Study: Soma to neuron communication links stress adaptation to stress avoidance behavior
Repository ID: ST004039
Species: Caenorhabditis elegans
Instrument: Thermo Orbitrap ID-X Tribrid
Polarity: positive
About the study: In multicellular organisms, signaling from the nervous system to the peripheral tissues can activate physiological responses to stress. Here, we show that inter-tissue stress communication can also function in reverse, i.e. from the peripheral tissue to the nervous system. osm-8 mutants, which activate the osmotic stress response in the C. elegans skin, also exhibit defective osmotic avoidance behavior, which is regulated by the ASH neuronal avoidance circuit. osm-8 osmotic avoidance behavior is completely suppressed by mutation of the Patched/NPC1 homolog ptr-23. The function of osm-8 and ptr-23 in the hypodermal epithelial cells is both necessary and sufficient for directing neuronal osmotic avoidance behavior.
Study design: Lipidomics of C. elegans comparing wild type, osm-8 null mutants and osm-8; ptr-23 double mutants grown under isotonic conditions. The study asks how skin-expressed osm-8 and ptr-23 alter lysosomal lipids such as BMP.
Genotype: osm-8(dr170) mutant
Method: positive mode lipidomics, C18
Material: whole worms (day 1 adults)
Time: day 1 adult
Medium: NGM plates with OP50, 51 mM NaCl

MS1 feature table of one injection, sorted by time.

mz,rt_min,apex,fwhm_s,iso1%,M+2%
676.587,17.26,3.5e5,8,47,-
788.652,17.26,2.6e5,8,50,-
819.694,17.26,1.7e5,9,56,-
460.269,17.26,1.2e5,288,-,-
846.702,17.31,2.4e5,6,-,-
823.666,17.31,1.6e5,6,-,-
678.601,17.31,1.3e5,6,-,-
772.621,17.31,1.1e5,6,-,-
712.645,17.34,8.4e5,8,49,-
784.739,17.34,8.0e5,8,59,15
753.671,17.34,2.8e5,6,-,-
798.754,17.34,2.5e5,8,56,-
836.658,17.36,9.3e5,8,53,14
719.616,17.36,9.2e5,6,47,-
796.665,17.36,6.9e5,8,57,21
859.734,17.36,4.6e5,8,54,25
770.605,17.36,2.2e5,6,59,-
525.560,17.36,1.9e5,8,-,-
884.687,17.36,1.5e5,6,-,-
756.708,17.36,1.3e5,9,-,-
913.741,17.36,1.1e5,11,-,-
768.587,17.41,3.6e5,9,-,-
742.598,17.41,2.7e5,6,-,-
626.572,17.41,2.4e5,9,56,-
767.575,17.41,1.3e5,6,-,-
420.223,17.41,1.0e5,274,-,-
539.540,17.44,5.6e5,6,-,-
853.676,17.44,1.7e5,9,44,-
759.637,17.49,2.3e5,8,50,-
762.601,17.49,2.3e5,8,-,-
846.702,17.51,8.3e5,6,56,-
638.572,17.51,5.5e5,9,43,-
643.527,17.51,2.4e5,6,-,-
868.683,17.51,1.6e5,6,-,-
772.621,17.54,4.2e5,9,48,-
714.625,17.54,2.3e5,8,-,-
669.566,17.54,2.2e5,6,47,-
885.702,17.54,9.9e4,8,-,-
769.586,17.56,1.0e6,6,52,-
638.608,17.56,6.8e5,8,-,-
686.593,17.56,5.2e5,8,48,-
691.548,17.56,2.3e5,9,-,-
768.587,17.59,6.3e5,8,-,-
666.567,17.59,3.0e5,9,45,-
830.663,17.61,6.0e5,8,55,16
832.240,17.61,3.0e5,6,66,-
664.588,17.61,1.5e5,9,-,-
841.687,17.64,6.1e5,6,44,-
870.739,17.64,4.7e5,6,-,-
805.616,17.64,4.3e5,6,-,-
596.598,17.64,2.5e5,8,-,-
670.634,17.67,7.0e5,6,46,-
756.671,17.69,8.5e5,6,45,-
728.640,17.69,8.4e5,6,49,-
626.608,17.69,3.7e5,6,41,-
769.666,17.69,3.6e5,6,-,-
762.600,17.69,2.7e5,12,-,-
798.718,17.69,2.6e5,6,-,-
733.595,17.69,2.6e5,6,42,-
850.674,17.69,2.0e5,6,-,-
810.598,17.69,1.7e5,8,-,-
826.632,17.72,2.7e5,8,-,-
780.588,17.72,1.6e5,8,46,-
666.651,17.77,7.4e5,8,49,-
695.702,17.77,5.7e5,8,56,-
1052.763,17.77,4.2e5,6,-,-
683.666,17.77,4.1e5,8,35,-
653.655,17.77,3.9e5,8,51,-
803.700,17.77,3.5e5,9,59,-
725.713,17.77,2.5e5,6,-,-
709.718,17.77,2.4e5,6,-,-
696.662,17.77,1.7e5,8,-,-
657.543,17.82,4.2e5,9,45,-
680.618,17.82,3.0e5,6,-,-
482.296,17.82,1.4e5,75,-,-
626.572,17.84,1.0e5,6,-,-
692.616,17.87,5.7e5,6,39,-
815.700,17.87,4.6e5,9,51,12
715.692,17.87,1.8e5,6,-,-
654.567,17.87,1.3e5,6,-,-
640.624,17.89,7.8e5,6,44,-
611.572,17.89,6.8e5,6,45,-
575.501,17.89,6.7e5,6,-,-
850.673,17.89,3.9e5,6,50,-
810.680,17.89,1.7e5,6,-,-
873.750,17.89,9.9e4,6,-,-
680.582,17.92,4.0e5,8,48,-
810.598,17.92,2.0e5,11,59,-
708.613,17.92,1.8e5,8,-,-
782.603,17.92,1.3e5,8,-,-
844.678,17.97,2.7e5,9,47,-
867.692,17.97,1.6e5,9,56,-
638.656,17.97,1.4e5,6,-,-
814.632,17.97,1.4e5,12,49,-
860.718,18.00,8.0e5,8,57,-
593.598,18.00,3.3e5,6,35,-
882.700,18.00,2.2e5,6,-,-
680.703,18.00,1.4e5,6,-,-
433.254,18.00,1.3e5,58,-,-
877.736,18.05,3.2e5,18,59,20
786.639,18.07,1.1e5,8,-,-
674.606,18.10,8.4e5,8,-,-
706.598,18.10,4.2e5,6,46,-
734.629,18.10,2.1e5,6,-,-
568.566,18.12,3.3e5,8,42,-
640.587,18.15,7.3e5,8,40,-
749.547,18.15,6.6e5,6,-,-
785.619,18.15,5.5e5,6,-,-
645.543,18.15,2.5e5,6,40,-
632.595,18.15,1.6e5,6,-,-
843.711,18.17,3.4e5,8,-,-
824.613,18.17,2.2e5,6,-,-
668.582,18.20,5.6e5,6,47,-
696.614,18.20,2.4e5,6,-,-
694.598,18.20,1.9e5,6,-,-
640.623,18.20,1.2e5,6,-,-
392.264,18.22,3.7e5,230,20,-
619.527,18.22,3.1e5,5,-,-
829.715,18.22,3.1e5,18,-,-
614.572,18.22,2.7e5,6,-,-
420.296,18.22,1.8e5,9,-,-
372.238,18.22,1.8e5,27,-,-
578.389,18.22,1.6e5,15,-,-
368.228,18.22,1.5e5,181,-,-
458.347,18.22,1.3e5,14,-,-
414.321,18.22,1.1e5,21,-,-
388.306,18.22,1.0e5,64,-,-
472.290,18.22,9.8e4,94,-,-
859.725,18.25,7.5e5,9,52,18
492.405,18.25,6.8e5,11,-,-
448.290,18.25,5.5e5,218,40,-
432.295,18.25,4.3e5,98,36,-
462.306,18.25,4.2e5,87,-,-
388.269,18.25,4.1e5,50,24,-
446.311,18.25,3.9e5,14,27,-
450.306,18.25,3.6e5,14,-,-
402.285,18.25,3.5e5,9,-,-
406.280,18.25,3.3e5,11,-,-
434.275,18.25,3.2e5,247,-,-
506.332,18.25,3.0e5,15,-,-
416.301,18.25,2.9e5,9,-,-
374.254,18.25,2.8e5,181,20,-
460.290,18.25,2.6e5,210,-,-
504.353,18.25,2.5e5,11,-,-
464.321,18.25,2.3e5,11,-,-
372.274,18.25,2.3e5,11,-,-
386.254,18.25,2.2e5,142,-,-
478.301,18.25,2.2e5,248,-,-
378.249,18.25,2.2e5,143,-,-
504.317,18.25,2.2e5,15,-,-
474.342,18.25,2.2e5,11,-,-
520.348,18.25,2.1e5,9,-,-
490.301,18.25,2.1e5,11,-,-
430.280,18.25,2.0e5,126,-,-
400.269,18.25,1.8e5,43,-,-
502.337,18.25,1.8e5,46,-,-
358.259,18.25,1.7e5,110,-,-
488.322,18.25,1.7e5,27,-,-
518.369,18.25,1.6e5,9,-,-
370.259,18.25,1.6e5,11,-,-
480.280,18.25,1.6e5,44,-,-
428.300,18.25,1.6e5,11,-,-
478.264,18.25,1.5e5,12,-,-
532.348,18.25,1.4e5,12,-,-
328.212,18.25,1.4e5,29,-,-
394.280,18.25,1.3e5,11,-,-
361.241,18.25,1.3e5,18,-,-
356.243,18.25,1.3e5,11,-,-
548.379,18.25,1.3e5,15,-,-
342.227,18.25,1.2e5,152,-,-
497.424,18.25,1.2e5,8,-,-
568.333,18.25,1.1e5,8,-,-
534.364,18.25,1.1e5,14,-,-
444.259,18.25,1.1e5,26,-,-
442.280,18.25,1.1e5,15,-,-
576.374,18.25,1.0e5,11,-,-
372.311,18.25,1.0e5,20,-,-
360.274,18.25,9.9e4,151,-,-
716.551,18.25,9.8e4,20,-,-
472.363,18.25,9.7e4,14,-,-
647.422,18.28,9.4e5,8,29,-
647.487,18.28,8.4e5,6,-,-
753.744,18.28,7.7e5,6,38,-
404.264,18.28,6.2e5,218,-,-
648.426,18.28,4.4e5,6,-,-
709.718,18.28,4.1e5,6,-,-
1304.240,18.28,4.1e5,6,-,-
604.602,18.28,4.0e5,8,-,-
644.595,18.28,3.0e5,6,-,-
721.507,18.28,2.7e5,8,33,-
490.337,18.28,2.7e5,15,-,-
432.259,18.28,2.5e5,12,-,-
719.579,18.28,2.5e5,14,44,-
422.275,18.28,2.5e5,157,-,-
434.311,18.28,2.5e5,11,-,-
448.327,18.28,2.3e5,9,-,-
394.243,18.28,2.2e5,12,-,-
390.285,18.28,2.1e5,15,-,-
344.243,18.28,2.1e5,76,-,-
386.290,18.28,1.8e5,14,-,-
